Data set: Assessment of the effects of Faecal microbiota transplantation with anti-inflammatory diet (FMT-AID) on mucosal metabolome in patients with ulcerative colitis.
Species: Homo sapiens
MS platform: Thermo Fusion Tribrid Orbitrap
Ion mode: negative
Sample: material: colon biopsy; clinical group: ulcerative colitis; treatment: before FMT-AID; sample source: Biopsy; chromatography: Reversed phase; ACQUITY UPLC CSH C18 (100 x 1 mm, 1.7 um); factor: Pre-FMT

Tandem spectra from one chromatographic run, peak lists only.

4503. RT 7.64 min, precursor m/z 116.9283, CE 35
over 50%: [99.925 116.928]
up to 10%: [100.925]

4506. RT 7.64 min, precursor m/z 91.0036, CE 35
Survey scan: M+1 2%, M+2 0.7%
over 50%: [67.537 86.464 79.416 87.570 59.824]

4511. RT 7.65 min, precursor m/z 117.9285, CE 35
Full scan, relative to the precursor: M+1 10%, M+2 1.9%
over 50%: [100.925 117.928]
up to 10%: [101.923 99.925 77.907]

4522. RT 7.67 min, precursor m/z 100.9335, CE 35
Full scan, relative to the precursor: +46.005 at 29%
over 50%: [50.721 50.625 56.766 75.235 71.272 91.775 85.036 53.984 62.810 73.636 62.174 54.693]

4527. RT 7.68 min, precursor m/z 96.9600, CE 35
over 50%: [96.959 78.958]
10 to 50%: [79.957]

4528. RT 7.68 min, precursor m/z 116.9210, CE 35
over 50%: [99.925]

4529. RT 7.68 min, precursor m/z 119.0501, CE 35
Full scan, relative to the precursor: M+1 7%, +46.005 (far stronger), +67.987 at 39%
over 50%: [101.924]
10 to 50%: [119.049 99.925 54.059]

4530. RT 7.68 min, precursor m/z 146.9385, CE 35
over 50%: [61.988]
10 to 50%: [102.931]
up to 10%: [102.937 51.899 77.977 127.116 106.095]

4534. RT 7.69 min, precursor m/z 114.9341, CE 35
over 50%: [97.931 114.933]
10 to 50%: [72.716]
up to 10%: [98.560 81.843 74.551 53.564 51.231]

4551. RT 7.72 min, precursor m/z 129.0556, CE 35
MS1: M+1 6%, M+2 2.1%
over 50%: [98.939]
10 to 50%: [97.931]
up to 10%: [129.055 113.925 67.977 55.983]

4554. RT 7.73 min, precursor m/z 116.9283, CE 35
over 50%: [99.925 116.928]
up to 10%: [100.925]

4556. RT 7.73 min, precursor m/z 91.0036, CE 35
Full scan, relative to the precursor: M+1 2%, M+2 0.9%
over 50%: [52.550]

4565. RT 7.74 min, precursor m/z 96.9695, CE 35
over 50%: [78.958 79.957]

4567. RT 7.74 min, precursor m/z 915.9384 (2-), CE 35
over 50%: [173.471]
10 to 50%: [173.462 265.109 185.071 145.097 915.934 397.199 189.114 127.051]
up to 10%: [1404.757 136.051 102.340 122.952 998.957 54.169 1199.075 522.639 228.598]

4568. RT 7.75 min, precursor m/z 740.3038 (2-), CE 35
over 50%: [740.297]
10 to 50%: [426.090 546.131 425.085 731.292 173.470 148.795 148.785 222.123 148.804 128.034 610.326 148.776 144.077 180.066 422.135 336.203 127.051]

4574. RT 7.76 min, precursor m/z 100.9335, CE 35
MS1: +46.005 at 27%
over 50%: [91.842 87.169 52.699 97.453 94.551 86.096 67.877]

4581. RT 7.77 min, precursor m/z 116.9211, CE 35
over 50%: [99.925]
up to 10%: [100.925]

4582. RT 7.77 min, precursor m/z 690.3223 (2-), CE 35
over 50%: [690.317]
10 to 50%: [668.304 213.124]
up to 10%: [173.463 550.754 173.472 338.157 572.765 128.034 568.248 666.309 681.314 381.212 116.071 600.274 672.304 208.109 169.133]

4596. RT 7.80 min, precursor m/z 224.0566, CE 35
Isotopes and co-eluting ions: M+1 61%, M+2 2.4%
over 50%: [180.066]
10 to 50%: [123.032 152.071 138.019 136.076 161.907 108.045 165.042 118.066 177.902 121.053 188.772 177.144]

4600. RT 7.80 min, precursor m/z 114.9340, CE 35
over 50%: [97.931 114.933]
up to 10%: [63.649 66.705 57.141 52.776 58.102 107.506 88.559 58.344]

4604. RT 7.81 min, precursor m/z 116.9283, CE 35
over 50%: [99.925 116.928]
up to 10%: [100.925]

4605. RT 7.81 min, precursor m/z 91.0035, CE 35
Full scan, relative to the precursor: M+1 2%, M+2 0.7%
over 50%: [78.910 59.027 80.484 53.195 70.325 84.648 83.021 50.755 51.807 71.555]

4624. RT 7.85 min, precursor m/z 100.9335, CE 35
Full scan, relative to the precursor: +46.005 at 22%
over 50%: [87.025 63.922 86.997 59.087 98.106]

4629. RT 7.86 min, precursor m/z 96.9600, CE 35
over 50%: [96.960 78.958]
10 to 50%: [79.957]

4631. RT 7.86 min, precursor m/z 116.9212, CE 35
over 50%: [99.925]
up to 10%: [100.925]

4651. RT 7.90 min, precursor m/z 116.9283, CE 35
over 50%: [99.925 116.928]
up to 10%: [100.925]

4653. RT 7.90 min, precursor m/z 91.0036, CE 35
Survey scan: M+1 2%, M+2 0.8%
over 50%: [87.055 56.038 89.081]

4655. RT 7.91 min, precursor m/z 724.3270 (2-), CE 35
over 50%: [724.323]
10 to 50%: [115.051 715.317 181.097 164.071]
up to 10%: [339.166 113.071 145.061 403.197 224.139 96.009 97.040 147.044 128.035 195.113 180.102 277.166 472.196]

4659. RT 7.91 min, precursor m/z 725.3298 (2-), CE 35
over 50%: [725.325]
10 to 50%: [115.051 716.319 181.097 164.071 715.819 145.061 113.071]
up to 10%: [224.139 339.166 97.040 96.009 128.035 195.113 73.040 127.051 237.135 277.166]

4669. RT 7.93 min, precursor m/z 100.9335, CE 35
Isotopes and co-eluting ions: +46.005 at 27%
over 50%: [65.740 65.393 87.363]

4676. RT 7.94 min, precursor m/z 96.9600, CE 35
over 50%: [96.959 78.958]
10 to 50%: [79.957]

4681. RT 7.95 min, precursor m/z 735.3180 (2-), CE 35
over 50%: [735.312]
10 to 50%: [115.050 173.466 726.303 726.368 725.861]
up to 10%: [339.166 169.725 173.473 146.109 54.327 369.897 90.382 227.492 215.056 209.819 57.428 200.170]

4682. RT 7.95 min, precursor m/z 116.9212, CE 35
over 50%: [99.925]
up to 10%: [100.925]

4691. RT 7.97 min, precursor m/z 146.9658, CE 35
over 50%: [61.988]
10 to 50%: [102.931 102.948]
up to 10%: [121.092]

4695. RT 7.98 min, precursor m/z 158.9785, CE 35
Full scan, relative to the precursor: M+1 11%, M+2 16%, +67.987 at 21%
over 50%: [130.983 102.988]
10 to 50%: [86.993]
up to 10%: [97.065]

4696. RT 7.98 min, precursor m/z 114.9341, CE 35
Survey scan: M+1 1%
over 50%: [97.931 114.933]
up to 10%: [61.669 62.101 68.268 103.443 99.588 50.892 57.773 80.065]

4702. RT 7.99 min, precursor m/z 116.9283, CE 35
over 50%: [99.925 116.928]
up to 10%: [100.925]

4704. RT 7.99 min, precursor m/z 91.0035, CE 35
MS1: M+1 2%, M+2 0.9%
over 50%: [60.173 56.705 60.263 71.749]

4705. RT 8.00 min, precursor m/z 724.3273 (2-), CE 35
over 50%: [724.323]
10 to 50%: [115.051 715.317 173.466 145.061 164.071]
up to 10%: [181.097 339.166 113.071 403.197 224.140 96.009 128.035 180.102 73.040 472.195 1204.750 277.167]

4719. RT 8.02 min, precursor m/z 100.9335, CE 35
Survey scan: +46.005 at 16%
over 50%: [68.159 74.980 53.579 59.125 57.150 50.610]

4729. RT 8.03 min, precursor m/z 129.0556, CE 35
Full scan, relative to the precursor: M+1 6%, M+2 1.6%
over 50%: [98.939]
10 to 50%: [129.055]
up to 10%: [97.931 85.029 61.017]

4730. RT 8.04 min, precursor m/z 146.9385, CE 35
over 50%: [61.988]
10 to 50%: [102.931 100.925]
up to 10%: [98.117]

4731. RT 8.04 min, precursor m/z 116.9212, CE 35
over 50%: [99.925]
up to 10%: [100.925]

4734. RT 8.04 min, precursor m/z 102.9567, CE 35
over 50%: [50.846 72.601 93.756 68.181 80.218 72.281]

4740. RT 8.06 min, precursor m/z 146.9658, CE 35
over 50%: [61.988]
10 to 50%: [102.931 134.955]
up to 10%: [102.937 66.898]

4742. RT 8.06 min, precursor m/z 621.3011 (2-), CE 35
over 50%: [621.296 612.292 241.118 173.471]
10 to 50%: [197.128 173.462 603.288 394.208 612.791 357.213 128.035 454.230 127.050 130.087 412.218 240.135 321.193 222.123]

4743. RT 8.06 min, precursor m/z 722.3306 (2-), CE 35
over 50%: [722.327 241.118 713.321]
10 to 50%: [197.129 704.318 394.208]
up to 10%: [240.134 638.278 96.009 437.203 222.124 128.034 152.071 207.040 103.051 130.087 713.820 321.108]

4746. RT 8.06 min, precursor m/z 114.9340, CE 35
over 50%: [97.931 114.933]
up to 10%: [76.567 52.296 109.164 106.773]

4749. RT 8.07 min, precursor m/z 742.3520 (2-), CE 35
over 50%: [173.471 742.346]
10 to 50%: [130.062 173.462 733.343 160.072 652.800]
up to 10%: [643.798 593.667 245.095 253.409 59.137 500.144 714.787 1436.480 872.809 96.959 148.799]

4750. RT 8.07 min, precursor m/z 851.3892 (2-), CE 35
over 50%: [173.470]
10 to 50%: [851.379 185.071 265.108 116.071 1499.097 503.768 185.987 413.842 1157.028 73.602]
up to 10%: [171.962 345.698 96.008 260.627 234.436 204.963 183.129]

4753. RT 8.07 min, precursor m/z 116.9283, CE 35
over 50%: [99.925 116.928]
up to 10%: [100.925]

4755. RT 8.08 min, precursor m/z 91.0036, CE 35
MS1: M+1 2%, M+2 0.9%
over 50%: [76.088 70.923 75.989 87.081]

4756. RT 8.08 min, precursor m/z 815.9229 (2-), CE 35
over 50%: [128.035 815.918 256.129]
10 to 50%: [212.139 145.097 698.366]
up to 10%: [127.051 791.909 793.905 124.040 173.468 167.046 113.071 669.853 184.108 82.029 90.657]

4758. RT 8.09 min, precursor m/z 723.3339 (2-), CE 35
over 50%: [723.331 241.118]
10 to 50%: [714.324 197.129 242.122 713.820 173.470 96.008 240.134 704.811 394.208 128.035]
up to 10%: [222.124 705.318 152.071 395.210 198.132 196.061]

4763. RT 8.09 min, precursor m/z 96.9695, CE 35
over 50%: [78.958 79.957]

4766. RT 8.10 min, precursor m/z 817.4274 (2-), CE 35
over 50%: [128.035 173.464 817.425 256.129]
10 to 50%: [173.474 212.139 145.097 129.038 127.050 257.132 794.904]
up to 10%: [1077.608 1419.558 379.216 66.732 107.541 174.757 1004.146]

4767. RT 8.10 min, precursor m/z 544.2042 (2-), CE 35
over 50%: [544.201]
10 to 50%: [535.196 283.140 265.130 128.035 332.124]
up to 10%: [397.183 184.072 127.051 173.466 166.061 167.045 185.056 535.688 576.195 96.008 461.167 673.212]

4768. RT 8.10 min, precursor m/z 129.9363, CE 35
over 50%: [61.988]
10 to 50%: [88.040 77.884 75.958 57.908 120.102]

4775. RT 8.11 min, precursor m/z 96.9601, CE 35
over 50%: [96.960 78.958]
10 to 50%: [79.957]

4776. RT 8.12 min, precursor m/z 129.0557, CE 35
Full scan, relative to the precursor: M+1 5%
over 50%: [98.939]
10 to 50%: [129.055]
up to 10%: [97.931 85.029]

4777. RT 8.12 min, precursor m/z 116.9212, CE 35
over 50%: [99.925]
up to 10%: [100.925]

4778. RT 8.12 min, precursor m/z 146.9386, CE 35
over 50%: [61.988]
10 to 50%: [102.931]
up to 10%: [102.937 119.091 128.834 119.926]

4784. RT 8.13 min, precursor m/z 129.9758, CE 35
over 50%: [61.988]
10 to 50%: [88.040 92.884 112.956 75.961]
up to 10%: [69.004]

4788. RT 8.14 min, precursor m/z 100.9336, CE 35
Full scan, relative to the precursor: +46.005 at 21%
over 50%: [66.821 59.048 58.235 60.780 95.476 69.486]

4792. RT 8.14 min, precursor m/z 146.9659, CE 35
over 50%: [61.988]
10 to 50%: [102.931]
up to 10%: [125.865 87.942]

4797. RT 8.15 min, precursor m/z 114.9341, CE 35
over 50%: [114.933 97.931]
up to 10%: [67.971 75.907]

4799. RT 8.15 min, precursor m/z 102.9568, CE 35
over 50%: [69.097 90.896 55.202 65.638 55.952 94.546]

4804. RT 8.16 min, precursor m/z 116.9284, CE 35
over 50%: [99.925 116.928]
up to 10%: [100.925]

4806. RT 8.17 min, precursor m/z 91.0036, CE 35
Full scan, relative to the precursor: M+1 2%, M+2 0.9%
over 50%: [56.367 66.556 76.041]

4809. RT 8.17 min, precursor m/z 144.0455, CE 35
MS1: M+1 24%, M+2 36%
over 50%: [144.045]
up to 10%: [83.718 65.885]

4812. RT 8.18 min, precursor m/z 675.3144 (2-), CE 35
over 50%: [173.464 675.307 666.305 173.473 217.109]
10 to 50%: [323.182 137.071 163.098 305.171 96.008 70.614 116.928]
up to 10%: [595.388 300.362 716.878 210.962 107.226 103.284]

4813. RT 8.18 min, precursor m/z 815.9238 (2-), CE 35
over 50%: [128.035 815.920]
10 to 50%: [256.129 173.468 145.097 1187.297 127.050 112.969 212.139 901.011 288.010 89.184 1465.457 61.374 929.025 63.467 96.403 252.360]

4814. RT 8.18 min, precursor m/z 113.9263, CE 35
over 50%: [97.931 113.926]
10 to 50%: [64.033 88.126]

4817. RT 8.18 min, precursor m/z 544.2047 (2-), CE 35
over 50%: [544.201]
10 to 50%: [173.465 535.195 366.166 283.140 526.287 265.129 130.087 396.176 128.035 397.183]
up to 10%: [96.008 332.124 127.050 184.072 164.071 129.103 166.086]
